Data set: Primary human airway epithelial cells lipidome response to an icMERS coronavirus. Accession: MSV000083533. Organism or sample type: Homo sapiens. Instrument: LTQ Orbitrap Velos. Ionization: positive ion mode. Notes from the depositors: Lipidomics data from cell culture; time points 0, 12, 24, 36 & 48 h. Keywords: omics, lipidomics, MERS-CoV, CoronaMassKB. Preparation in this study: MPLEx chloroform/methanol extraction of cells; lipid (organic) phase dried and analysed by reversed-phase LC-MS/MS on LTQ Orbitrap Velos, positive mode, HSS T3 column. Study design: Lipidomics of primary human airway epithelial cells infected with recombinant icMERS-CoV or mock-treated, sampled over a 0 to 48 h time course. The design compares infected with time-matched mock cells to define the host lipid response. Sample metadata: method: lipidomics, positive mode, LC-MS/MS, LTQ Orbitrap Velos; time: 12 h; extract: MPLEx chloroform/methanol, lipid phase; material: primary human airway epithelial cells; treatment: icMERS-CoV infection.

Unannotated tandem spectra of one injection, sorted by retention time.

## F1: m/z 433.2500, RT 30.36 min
91.054   3; 95.086   2; 98.984   100; 105.034   3; 109.101   4; 111.117   2; 117.070   5; 123.042   2; 123.117   4; 131.086   2; 208.953   9; 210.950   13; 311.295   6; 312.298   15; 313.300   10; 314.304   3; 377.223   9

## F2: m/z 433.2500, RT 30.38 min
207.158   7; 208.952   6; 211.079   13; 235.194   8; 311.300   18; 313.365   23; 319.007   16; 320.948   100; 322.031   7; 323.012   63; 329.104   7; 345.218   9; 355.301   13; 359.365   10; 373.306   27; 377.361   31; 415.305   89; 416.306   30

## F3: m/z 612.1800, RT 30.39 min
149.045   25; 221.084   25; 223.081   13; 239.095   20; 241.091   10; 281.051   11; 285.010   30; 286.010   11; 287.007   22; 299.062   23; 300.062   10; 301.059   15; 355.070   62; 356.070   38; 357.068   100; 402.983   13; 417.035   13; 420.993   10

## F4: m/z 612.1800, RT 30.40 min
221.120   5; 281.037   5; 283.032   5; 355.088   59; 356.181   35; 357.078   100; 358.218   4; 371.152   4; 373.140   8; 527.409   3; 551.246   3; 554.437   3; 568.410   4; 577.563   2; 579.230   10; 593.588   7; 594.456   11; 595.534   28

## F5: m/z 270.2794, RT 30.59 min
151.074   3; 153.116   4; 154.084   3; 170.103   4; 182.165   4; 198.219   4; 200.256   11; 207.059   11; 210.185   13; 211.243   14; 216.249   4; 218.087   5; 222.203   14; 226.197   4; 228.240   65; 235.263   4; 252.235   100; 253.213   47

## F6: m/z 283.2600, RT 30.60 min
143.075   2; 157.059   4; 171.106   5; 177.162   2; 185.175   7; 199.161   8; 209.243   2; 213.203   10; 223.206   3; 227.201   7; 247.277   22; 248.284   2; 265.265   100; 266.248   7

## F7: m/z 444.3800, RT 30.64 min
180.104   11; 222.125   6; 311.286   92; 324.273   9; 325.300   15; 359.178   19; 381.232   10; 384.379   26; 385.354   7; 386.344   15; 388.349   23; 400.292   10; 401.339   8; 409.067   14; 426.361   74; 427.333   51; 429.421   9; 444.378   100

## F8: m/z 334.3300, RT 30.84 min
97.100   7; 99.115   10; 101.116   10; 167.208   16; 169.157   16; 171.208   12; 177.195   5; 179.198   8; 185.194   7; 249.259   10; 274.286   17; 275.078   19; 278.323   6; 288.299   5; 289.238   6; 291.100   6; 299.275   20; 317.278   100

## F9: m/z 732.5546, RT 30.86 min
184.054   100; 184.887   4; 547.589   3; 634.806   2; 672.429   2; 697.583   2; 713.843   3; 714.571   7; 715.523   8

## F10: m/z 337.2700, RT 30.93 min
123.141   5; 137.120   4; 225.200   4; 233.179   5; 249.203   8; 259.205   4; 277.232   8; 279.200   4; 281.310   9; 291.286   8; 293.304   5; 295.196   7; 301.237   16; 305.342   4; 307.311   36; 309.340   6; 319.247   100; 320.333   11

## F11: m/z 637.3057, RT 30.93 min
449.150   7; 450.153   7; 581.243   32; 582.247   100; 637.306   73

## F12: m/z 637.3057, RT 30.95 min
581.357   27; 582.357   100; 583.126   4; 620.495   6

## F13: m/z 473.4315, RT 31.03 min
267.116   11; 279.201   12; 283.196   8; 325.223   12; 341.186   8; 353.230   8; 355.388   11; 385.249   17; 399.279   12; 413.218   46; 414.269   9; 415.311   16; 417.241   70; 437.293   18; 438.238   10; 455.287   100; 456.265   46; 464.786   10

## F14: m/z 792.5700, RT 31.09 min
605.650   11; 606.676   13; 607.650   100; 608.394   3; 705.754   2; 707.508   4; 732.859   3; 749.553   2; 756.615   2; 774.590   9; 775.630   3

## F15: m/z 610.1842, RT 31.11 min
149.045   15; 167.056   6; 221.084   23; 225.043   3; 239.095   17; 266.998   3; 281.051   11; 285.010   27; 299.062   21; 344.977   4; 355.070   100; 400.985   10; 415.037   9; 418.995   8; 489.056   3

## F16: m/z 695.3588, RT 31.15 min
94.868   6; 97.064   8; 117.070   12; 120.967   8; 146.982   9; 184.074   50; 185.076   7; 347.712   6; 348.197   6; 375.094   6; 383.803   5; 421.015   5; 475.097   5; 507.228   8; 575.504   22; 597.485   29; 695.349   100

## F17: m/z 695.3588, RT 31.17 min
385.316   10; 565.355   12; 571.623   20; 575.596   23; 597.594   88; 606.988   11; 621.319   14; 635.321   32; 637.554   13; 639.432   15; 649.426   17; 651.614   15; 659.520   24; 660.303   10; 663.604   10; 676.846   19; 677.559   100; 678.477   32

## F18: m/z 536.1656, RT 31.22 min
117.070   7; 149.045   44; 167.056   16; 221.084   10; 223.064   10; 225.043   3; 239.095   7; 281.051   49; 299.062   100; 326.966   3; 341.018   7; 344.976   18; 359.029   14; 415.037   42; 503.107   3

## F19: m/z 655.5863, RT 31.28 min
221.073   5; 309.114   6; 311.326   8; 312.305   18; 327.325   4; 341.298   4; 515.393   5; 524.793   8; 535.354   19; 570.934   4; 579.348   5; 595.507   5; 597.493   4; 599.352   17; 611.503   4; 619.591   4; 637.487   30; 638.477   100

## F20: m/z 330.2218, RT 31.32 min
129.092   2; 184.129   2; 204.148   3; 207.150   4; 208.161   4; 209.174   10; 210.128   19; 253.192   4; 256.205   4; 267.123   5; 270.333   3; 284.240   5; 288.214   4; 294.319   5; 298.340   2; 312.312   100; 313.179   20

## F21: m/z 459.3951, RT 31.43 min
323.222   6; 337.248   7; 339.371   20; 341.343   6; 363.263   7; 371.323   6; 375.130   11; 385.377   8; 399.391   25; 401.460   23; 403.237   100; 404.155   7; 413.446   10; 423.388   9; 425.493   9; 441.389   86; 442.310   52; 443.294   7

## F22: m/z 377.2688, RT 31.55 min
99.128   38; 148.951   13; 195.224   5; 247.067   100; 251.116   5; 261.095   94; 265.058   10; 289.141   4; 293.183   7; 301.311   6; 317.164   18; 319.083   4; 321.326   10; 331.403   5; 335.267   7; 341.248   10; 345.115   4; 359.247   87

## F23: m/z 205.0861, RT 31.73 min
106.890   45; 121.101   78; 135.117   90; 147.004   51; 149.133   100; 159.112   50; 162.930   63; 188.163   66; 203.085   71

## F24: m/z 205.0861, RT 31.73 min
94.938   5; 135.124   15; 145.120   12; 146.830   8; 149.095   100; 149.930   3; 161.163   19; 171.117   3; 177.194   38; 187.232   76; 196.238   5; 200.201   3

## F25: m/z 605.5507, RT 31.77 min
135.078   1; 151.145   1; 247.207   3; 249.222   2; 265.221   21; 267.257   8; 321.341   7; 349.415   2; 491.245   2; 521.187   2; 531.537   4; 545.288   4; 547.310   2; 561.419   4; 569.554   3; 587.532   14; 588.538   5; 605.542   100

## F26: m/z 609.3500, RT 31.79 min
221.148   3; 267.025   4; 279.230   3; 281.148   6; 355.121   100; 355.766   7; 371.150   4; 383.204   6; 457.459   4; 489.334   3; 524.320   6; 549.448   5; 551.373   5; 573.685   3; 590.928   8; 591.559   22; 592.531   11; 593.391   4

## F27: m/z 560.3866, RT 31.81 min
366.208   12; 397.388   14; 419.444   39; 472.327   13; 473.266   21; 475.260   46; 483.508   14; 497.446   12; 500.257   37; 502.392   35; 515.312   14; 516.520   20; 517.490   14; 524.240   25; 525.303   32; 541.513   28; 542.445   80; 543.431   100

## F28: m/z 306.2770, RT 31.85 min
109.102   2; 123.080   3; 139.901   2; 146.106   2; 166.123   10; 185.082   3; 250.174   2; 264.050   4; 264.193   2; 306.277   100

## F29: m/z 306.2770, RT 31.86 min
136.095   20; 166.158   55; 217.173   16; 224.201   15; 243.222   35; 246.144   14; 247.270   14; 248.261   15; 249.090   14; 250.178   15; 260.258   13; 263.057   20; 264.163   19; 271.223   12; 279.090   23; 288.259   100; 289.199   100; 303.356   17

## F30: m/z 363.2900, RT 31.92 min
123.143   7; 149.076   20; 177.165   6; 205.168   5; 222.208   47; 223.206   31; 229.211   5; 247.079   99; 265.177   10; 303.212   18; 305.277   11; 306.309   60; 307.289   84; 317.304   6; 319.221   9; 327.310   8; 345.316   100; 346.307   9
